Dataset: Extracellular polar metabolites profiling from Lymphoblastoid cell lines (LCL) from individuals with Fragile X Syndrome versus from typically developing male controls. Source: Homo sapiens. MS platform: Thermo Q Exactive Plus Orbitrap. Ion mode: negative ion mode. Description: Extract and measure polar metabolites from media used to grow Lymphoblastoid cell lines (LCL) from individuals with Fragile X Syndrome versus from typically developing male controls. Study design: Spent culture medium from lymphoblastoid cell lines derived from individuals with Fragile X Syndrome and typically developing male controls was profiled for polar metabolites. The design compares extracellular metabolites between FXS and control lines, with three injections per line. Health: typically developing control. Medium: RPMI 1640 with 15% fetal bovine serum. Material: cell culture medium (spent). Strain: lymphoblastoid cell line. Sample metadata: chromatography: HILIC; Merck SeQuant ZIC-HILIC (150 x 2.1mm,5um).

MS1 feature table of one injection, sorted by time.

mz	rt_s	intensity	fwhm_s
241.991	311	4.7e4	4
322.142	311	4.6e4	4
172.097	313	2.1e5	19
76.003	313	1.2e5	6
226.083	313	9.8e4	15
339.095	313	7.0e4	4
243.124	313	6.7e4	4
293.100	313	5.9e4	4
248.150	313	5.6e4	24
311.296	313	5.0e4	4
245.895	314	3.7e5	13
97.057	314	2.0e5	10
293.144	314	1.0e5	20
509.146	314	8.9e4	52
115.020	315	2.9e5	17
243.968	315	1.5e5	13
201.905	315	1.1e5	20
294.111	315	6.6e4	4
259.095	315	4.9e4	4
250.085	315	4.6e4	4
283.131	315	4.6e4	4
177.077	317	4.3e5	7
213.089	317	4.2e5	7
225.089	317	4.1e5	6
173.046	317	4.0e5	16
133.040	317	3.7e5	7
200.093	317	3.7e5	7
210.078	317	3.6e5	16
196.062	317	3.4e5	6
187.048	317	3.3e5	6
184.062	317	3.2e5	10
185.082	317	3.1e5	9
183.067	317	3.0e5	17
155.035	317	2.8e5	6
171.946	317	2.6e5	20
158.071	317	2.5e5	7
237.089	317	2.5e5	4
174.066	317	2.3e5	10
211.946	317	2.3e5	14
203.093	317	2.3e5	7
188.057	317	2.2e5	7
243.100	317	2.2e5	6
135.055	317	2.2e5	19
221.012	317	2.1e5	18
143.035	317	2.1e5	6
239.105	317	1.9e5	9
158.035	317	1.9e5	16
242.104	317	1.8e5	4
96.055	317	1.8e5	14
178.061	317	1.7e5	14
85.998	317	1.7e5	14
224.094	317	1.6e5	4
255.100	317	1.6e5	9
251.105	317	1.5e5	4
226.073	317	1.4e5	7
229.084	317	1.4e5	7
166.061	317	1.4e5	10
240.089	317	1.4e5	7
176.046	317	1.4e5	9
215.093	317	1.2e5	7
282.111	317	1.2e5	4
258.100	317	1.1e5	4
231.100	317	1.0e5	4
264.100	317	9.5e4	9
227.068	317	9.5e4	4
266.116	317	9.4e4	4
269.116	317	9.1e4	9
246.099	317	8.5e4	4
236.094	317	7.8e4	4
285.111	317	7.8e4	4
240.100	317	7.8e4	6
305.127	317	7.2e4	4
279.084	317	7.1e4	4
271.095	317	6.1e4	7
256.120	317	6.0e4	4
231.088	317	5.9e4	4
307.142	317	5.9e4	4
231.006	317	5.4e4	11
242.068	317	5.2e4	4
510.148	317	5.1e4	4
310.142	317	5.0e4	4
221.068	317	5.0e4	4
316.921	317	4.9e4	11
253.144	317	4.8e4	4
73.028	318	1.9e5	27
231.943	318	1.5e5	7
153.030	318	8.6e4	7
343.094	318	6.5e4	4
265.094	318	4.8e4	4
108.055	320	3.0e5	14
117.019	320	2.4e5	16
147.030	320	2.2e5	7
152.045	320	2.0e5	13
138.030	320	1.9e5	14
160.062	320	1.7e5	14
110.023	320	1.7e5	17
112.984	320	1.7e5	26
94.028	320	1.6e5	10
191.093	320	1.6e5	14
146.054	320	1.5e5	14
199.062	320	1.4e5	14
135.019	320	1.4e5	13
179.057	320	1.3e5	19
139.050	320	1.3e5	14
230.068	320	1.1e5	7
276.100	320	7.5e4	4
300.121	320	7.1e4	4
355.136	320	6.9e4	13
238.073	320	6.4e4	4
281.116	320	6.3e4	4
265.121	320	6.2e4	4
239.068	320	5.9e4	4
276.039	320	5.5e4	6
260.115	320	5.5e4	4
271.132	320	5.4e4	4
227.093	320	5.4e4	4
240.074	320	5.3e4	6
292.133	320	5.2e4	4
380.098	320	4.9e4	11
267.110	320	4.8e4	14
225.078	320	4.8e4	4
229.073	320	4.7e4	6
244.897	321	4.3e5	13
162.913	321	3.0e5	17
90.922	321	1.1e5	11
167.057	321	6.0e4	7
148.969	321	5.6e4	7
228.052	321	4.9e4	4
311.999	321	1.2e5	11
339.927	323	7.8e4	11
401.899	323	4.9e4	11
317.102	324	3.0e5	10
198.904	324	1.9e5	14
159.918	324	1.5e5	9
87.044	324	1.4e5	16
195.905	324	1.3e5	18
248.007	324	1.1e5	10
88.039	324	1.0e5	16
117.045	324	8.7e4	9
126.030	324	8.5e4	9
92.928	324	7.7e4	9
116.920	324	7.1e4	13
80.010	324	5.9e4	10
72.992	324	5.7e4	6
231.088	324	5.3e4	9
250.003	324	4.7e4	4
333.092	325	3.0e5	17
89.027	325	2.8e5	6
204.017	325	2.4e5	13
136.890	325	1.8e5	14
396.087	325	1.8e5	11
686.205	325	1.8e5	23
131.083	325	1.7e5	13
132.091	325	1.7e5	16
171.102	325	1.2e5	17
102.055	325	1.0e5	9
181.036	325	9.8e4	7
115.050	325	9.2e4	9
172.070	325	8.9e4	11
110.043	325	8.7e4	7
163.911	325	8.4e4	10
187.097	325	8.3e4	7
118.003	325	7.8e4	6
241.072	325	7.4e4	4
174.041	325	4.6e4	6
342.097	327	4.4e5	20
228.089	327	2.3e5	3
155.035	327	1.7e5	6
89.028	327	1.6e5	4
169.051	327	1.5e5	6
127.050	327	1.2e5	7
176.082	327	1.0e5	10
140.045	327	1.0e5	14
319.097	327	1.0e5	10
112.039	327	9.3e4	11
185.111	327	8.8e4	9
197.082	327	8.4e4	6
206.012	327	8.1e4	9
190.061	327	7.2e4	6
238.084	327	7.1e4	4
187.081	327	6.9e4	6
77.968	327	6.6e4	6
244.120	327	6.4e4	4
254.105	327	6.0e4	4
242.068	327	5.8e4	4
276.100	327	5.3e4	4
339.095	327	5.2e4	4
284.126	327	4.9e4	4
273.076	327	4.7e4	17
241.120	327	4.7e4	7
129.031	328	2.7e5	6
127.987	328	1.7e5	6
117.054	328	6.6e4	9
245.112	328	6.0e4	6
312.938	329	6.8e4	7
319.598	330	1.4e5	6
132.093	330	1.0e5	10
169.097	330	8.2e4	9
364.038	330	8.0e4	6
289.102	330	6.3e4	17
226.830	330	1.1e5	20
236.105	331	5.4e4	4
231.006	331	4.8e4	7
342.598	333	2.1e5	14
96.976	333	1.7e5	21
119.034	333	1.5e5	9
162.892	333	9.0e4	13
249.150	333	5.6e4	6
255.088	333	5.4e4	4
617.100	333	5.4e4	16
299.259	333	4.7e4	4
100.039	334	2.2e5	10
101.059	334	2.0e5	123
97.057	334	1.4e5	6
99.924	334	1.4e5	6
128.070	334	1.4e5	13
223.073	334	1.3e5	3
230.068	334	1.2e5	4
267.100	334	1.1e5	6
258.100	334	7.2e4	4
314.993	334	6.8e4	10
378.985	334	6.3e4	13
231.100	334	5.8e4	6
318.121	334	5.7e4	4
266.090	334	5.5e4	4
265.095	334	5.5e4	4
353.216	334	5.5e4	4
308.998	334	5.4e4	4
399.019	334	5.2e4	4
128.044	335	4.5e5	4
217.083	335	2.1e5	16
312.998	335	1.2e5	13
185.154	335	9.5e4	18
267.953	335	9.3e4	6
409.092	335	8.3e4	4
442.040	335	7.7e4	8
279.048	335	7.3e4	13
248.007	335	7.1e4	4
327.191	335	5.6e4	4
559.115	336	4.9e4	16
280.063	337	3.6e5	19
119.034	337	2.0e5	6
339.123	337	1.8e5	15
265.148	337	1.5e5	14
466.074	337	1.3e5	18
180.988	337	1.2e5	21
343.096	337	7.9e4	9
241.072	337	7.8e4	4
340.000	337	6.6e4	7
220.101	338	2.2e5	5
111.055	338	2.1e5	6
97.057	338	2.1e5	10
99.924	338	2.0e5	6
227.104	338	1.3e5	7
245.945	338	9.5e4	4
234.099	338	7.8e4	7
464.022	338	7.6e4	7
431.088	339	8.7e4	20
317.045	340	3.7e5	13
183.970	340	2.1e5	17
108.038	340	1.9e5	7
295.034	340	1.8e5	12
206.012	340	1.8e5	7
210.949	340	1.7e5	8
248.007	340	1.3e5	4
408.090	340	1.0e5	14
315.050	341	4.1e5	19
174.077	341	2.5e5	38
116.024	341	2.2e5	7
241.084	341	2.0e5	3
242.104	341	1.7e5	3
581.109	341	1.5e5	18
270.111	341	9.5e4	4
226.969	341	9.4e4	4
290.116	341	8.3e4	4
89.050	341	7.4e4	6
249.089	341	7.3e4	4
231.006	341	7.2e4	4
240.100	341	7.2e4	4
226.092	341	7.1e4	4
271.095	341	7.1e4	4
246.099	341	6.5e4	4
271.228	341	6.5e4	4
265.120	341	6.4e4	4
256.095	341	6.2e4	4
244.120	341	6.1e4	4
297.121	341	6.0e4	4
227.969	341	7.1e4	18
131.041	342	2.7e5	16
283.068	342	2.0e5	16
181.954	342	1.9e5	7
87.044	342	1.7e5	105
267.073	342	1.6e5	14
82.953	342	1.4e5	14
188.001	342	1.3e5	10
318.048	342	5.3e4	11
84.044	344	2.3e5	14
99.924	344	1.7e5	6
204.017	344	1.5e5	10
205.159	344	1.5e5	99
285.271	344	9.1e4	4
238.127	344	6.7e4	21
268.998	344	6.5e4	4
245.115	344	6.1e4	4
327.996	344	5.9e4	4
297.111	344	5.0e4	4
212.074	345	2.6e5	106
317.102	345	1.1e5	10
243.955	345	7.0e4	11
403.136	345	5.4e4	11
316.054	345	5.1e4	11
136.039	347	4.6e5	16
131.083	347	1.4e5	17
335.059	347	7.0e4	8
230.012	347	5.7e4	7
294.120	347	5.3e4	7
281.065	347	4.7e4	23
405.975	347	4.7e4	3
116.070	348	3.4e5	17
128.050	348	3.3e5	10
165.076	348	2.4e5	20
129.091	348	2.2e5	108
310.097	348	1.8e5	15
333.006	348	1.1e5	10
77.968	348	8.3e4	17
94.037	348	6.1e4	26
340.127	348	6.0e4	4
233.154	348	5.1e4	4
269.051	348	4.6e4	10
180.989	350	1.3e5	96
176.071	350	6.2e4	33
263.105	350	4.6e4	10
301.042	350	6.9e4	8
128.070	351	1.5e5	19
103.998	351	1.0e5	16
178.071	351	9.9e4	7
135.894	351	8.2e4	16
295.055	351	7.6e4	10
505.132	351	6.0e4	7
113.023	351	5.8e4	6
110.974	351	5.5e4	6
92.994	351	5.0e4	6
239.059	352	2.5e5	13
185.082	352	2.3e5	16
302.001	352	2.1e5	21
354.107	352	1.6e5	7
151.050	352	1.2e5	11
190.009	352	1.2e5	9
185.154	352	1.0e5	95
116.049	352	8.6e4	13
247.969	352	7.6e4	9
140.071	352	7.5e4	11
222.078	352	7.5e4	4
220.083	352	7.5e4	9
136.014	352	7.4e4	59
149.035	352	6.7e4	23
226.952	352	6.5e4	10
132.922	352	6.4e4	14
276.016	352	6.1e4	6
231.100	352	6.1e4	4
238.073	352	5.5e4	4
167.057	352	5.4e4	78
236.094	352	5.0e4	4
256.120	352	4.7e4	4
299.068	354	1.4e5	6
176.001	354	1.3e5	10
169.097	354	1.1e5	29
229.007	354	9.6e4	9
203.979	354	7.7e4	9
95.060	354	6.5e4	50
231.006	354	6.4e4	4
259.018	354	4.8e4	9
142.050	354	4.7e4	13
89.021	355	1.3e5	6
135.970	355	1.1e5	85
162.892	355	8.8e4	92
116.034	355	8.7e4	23
319.077	355	6.8e4	6
277.013	355	6.3e4	14
207.088	355	5.8e4	7
322.009	355	5.1e4	7
172.062	357	4.1e5	16
146.045	357	3.7e5	14
177.077	357	3.3e5	17
160.051	357	3.0e5	13
137.035	357	2.6e5	50
146.035	357	2.3e5	16
183.067	357	2.3e5	13
119.060	357	2.1e5	13
212.094	357	2.1e5	11
214.073	357	2.0e5	10
100.039	357	1.9e5	50
201.077	357	1.8e5	14
117.020	357	1.7e5	9
123.019	357	1.6e5	48
89.013	357	1.6e5	16
161.082	357	1.6e5	16
146.054	357	1.5e5	11
155.035	357	1.5e5	7
162.078	357	1.4e5	48
